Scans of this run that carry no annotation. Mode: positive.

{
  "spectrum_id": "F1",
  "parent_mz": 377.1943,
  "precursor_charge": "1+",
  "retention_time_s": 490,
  "peak_list": {"105.069": 0.239,"119.085": 0.206,"121.064": 0.252,"123.080": 0.179,"133.064": 0.748,"135.080": 0.359,"145.064": 0.832,"147.080": 0.345,"163.075": 0.236,"281.152": 0.251,"285.146": 0.193,"299.163": 0.286,"317.172": 0.208,"327.158": 0.237,"345.168": 0.405,"359.179": 0.261,"359.219": 0.180,"377.193": 1.000}
}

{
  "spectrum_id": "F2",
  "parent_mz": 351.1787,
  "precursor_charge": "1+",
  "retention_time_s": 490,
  "peak_list": {"95.086": 0.603,"107.085": 0.612,"109.065": 0.604,"109.101": 0.591,"133.100": 0.600,"145.101": 0.666,"171.116": 0.654,"187.111": 0.607,"213.126": 0.619,"231.137": 0.785,"259.132": 0.572,"273.148": 0.826,"277.162": 0.633,"291.158": 0.568,"301.142": 0.743,"319.153": 0.847,"333.168": 0.980,"333.201": 1.000}
}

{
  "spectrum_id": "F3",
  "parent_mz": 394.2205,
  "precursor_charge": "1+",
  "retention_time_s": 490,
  "peak_list": {"105.069": 0.078,"107.049": 0.065,"119.085": 0.057,"121.064": 0.136,"123.080": 0.080,"133.064": 1.000,"135.080": 0.185,"145.064": 0.940,"147.080": 0.432,"163.075": 0.282,"177.090": 0.050,"195.101": 0.181,"299.162": 0.063,"327.158": 0.049,"331.189": 0.045,"345.169": 0.051,"359.184": 0.100,"377.195": 0.084}
}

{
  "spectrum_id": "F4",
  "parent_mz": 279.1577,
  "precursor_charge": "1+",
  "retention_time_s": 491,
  "peak_list": {"105.069": 0.134,"147.116": 0.305,"159.116": 0.177,"173.132": 0.218,"175.111": 0.113,"191.142": 0.131,"201.126": 0.192,"205.048": 0.101,"205.086": 0.134,"205.122": 0.107,"211.095": 0.169,"219.104": 0.153,"219.137": 1.000,"223.059": 0.227,"233.153": 0.102,"247.132": 0.295,"261.147": 0.223,"279.158": 0.453}
}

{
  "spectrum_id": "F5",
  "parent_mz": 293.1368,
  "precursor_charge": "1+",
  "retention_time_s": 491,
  "peak_list": {"141.054": 0.236,"159.116": 0.359,"173.095": 0.343,"187.111": 0.335,"191.106": 0.260,"201.090": 0.375,"205.122": 0.234,"215.106": 0.791,"215.142": 0.410,"219.101": 0.383,"233.116": 0.934,"233.152": 0.347,"243.101": 0.623,"261.111": 1.000,"261.147": 0.345,"275.128": 0.376,"275.163": 0.371,"293.136": 0.675}
}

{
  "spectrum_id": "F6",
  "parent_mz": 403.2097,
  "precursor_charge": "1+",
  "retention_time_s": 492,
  "peak_list": {"95.085": 0.133,"119.085": 0.138,"121.101": 0.137,"123.080": 0.136,"135.080": 0.157,"145.101": 0.151,"147.080": 0.134,"161.096": 0.146,"177.090": 0.155,"311.164": 0.138,"325.179": 0.202,"343.189": 0.130,"357.206": 0.165,"367.226": 0.139,"371.185": 0.257,"385.200": 0.338,"385.238": 0.135,"403.210": 1.000}
}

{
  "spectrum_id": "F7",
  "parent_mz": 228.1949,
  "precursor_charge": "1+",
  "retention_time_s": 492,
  "peak_list": {"81.070": 0.406,"83.085": 0.375,"93.070": 0.121,"95.085": 1.000,"97.064": 0.091,"97.101": 0.278,"107.085": 0.080,"109.101": 0.651,"111.080": 0.115,"119.085": 0.192,"133.101": 0.229,"137.095": 0.085,"147.116": 0.119,"151.147": 0.120,"175.147": 0.762,"193.158": 0.320,"211.168": 0.096,"228.195": 0.142}
}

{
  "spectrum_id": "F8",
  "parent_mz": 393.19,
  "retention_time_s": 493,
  "peak_list": {"107.085": 0.300,"109.064": 0.255,"119.085": 0.222,"133.101": 0.217,"161.095": 0.226,"174.127": 0.443,"227.142": 0.236,"301.141": 0.235,"315.158": 0.393,"315.195": 0.221,"333.168": 0.223,"343.152": 0.318,"343.190": 0.301,"357.204": 0.256,"361.160": 0.350,"361.200": 0.220,"375.177": 0.306,"393.187": 1.000}
}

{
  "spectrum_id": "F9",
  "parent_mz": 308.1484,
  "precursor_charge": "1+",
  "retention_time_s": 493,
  "peak_list": {"116.052": 0.430,"137.041": 0.020,"172.115": 0.340,"204.087": 0.020,"217.085": 0.031,"224.117": 0.025,"231.101": 0.017,"259.095": 0.032,"273.147": 0.014,"291.158": 0.018,"308.149": 1.000}
}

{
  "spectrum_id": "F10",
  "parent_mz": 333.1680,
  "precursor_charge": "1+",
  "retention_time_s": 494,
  "peak_list": {"145.101": 0.147,"147.080": 0.150,"199.110": 0.158,"213.126": 0.160,"227.142": 0.175,"241.121": 0.143,"255.137": 0.242,"259.168": 0.277,"273.111": 0.154,"273.147": 0.230,"287.163": 0.448,"287.199": 0.147,"297.184": 0.145,"301.107": 0.189,"301.142": 0.236,"315.157": 0.300,"315.194": 0.252,"333.167": 1.000}
}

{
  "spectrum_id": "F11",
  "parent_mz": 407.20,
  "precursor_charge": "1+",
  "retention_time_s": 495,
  "peak_list": {"93.070": 0.186,"95.049": 0.218,"109.064": 0.253,"119.085": 0.244,"121.101": 0.210,"137.095": 0.189,"149.096": 0.218,"157.101": 0.198,"161.095": 0.189,"173.096": 0.190,"189.090": 0.216,"269.152": 0.225,"329.173": 0.301,"357.168": 0.245,"371.182": 0.192,"375.178": 0.235,"389.192": 0.311,"407.205": 1.000}
}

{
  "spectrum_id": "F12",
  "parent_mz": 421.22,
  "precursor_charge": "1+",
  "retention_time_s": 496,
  "peak_list": {"81.070": 0.381,"93.070": 0.645,"95.085": 0.700,"107.085": 0.950,"119.085": 0.868,"121.101": 0.682,"123.080": 0.806,"133.100": 0.915,"135.080": 0.636,"145.101": 0.755,"159.116": 0.598,"161.095": 0.676,"165.090": 0.600,"175.111": 0.827,"203.106": 0.671,"311.163": 0.380,"389.194": 1.000,"403.209": 0.728}
}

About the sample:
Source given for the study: environmental samples
Mass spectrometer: Q Exactive
Preparation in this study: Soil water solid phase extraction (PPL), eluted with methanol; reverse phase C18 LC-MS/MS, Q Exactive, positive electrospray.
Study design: Non-targeted LC-MS/MS of dissolved organic matter extracted from Amazon rain-forest soil water. Samples appear to be taken at several sites, replicate plots and depths or times, alongside blanks and QC runs.
Sample: method: C18 reverse phase, positive mode, Q Exactive; material: soil dissolved organic matter; extract: solid phase extraction (PPL), methanol
Data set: Soil DOM
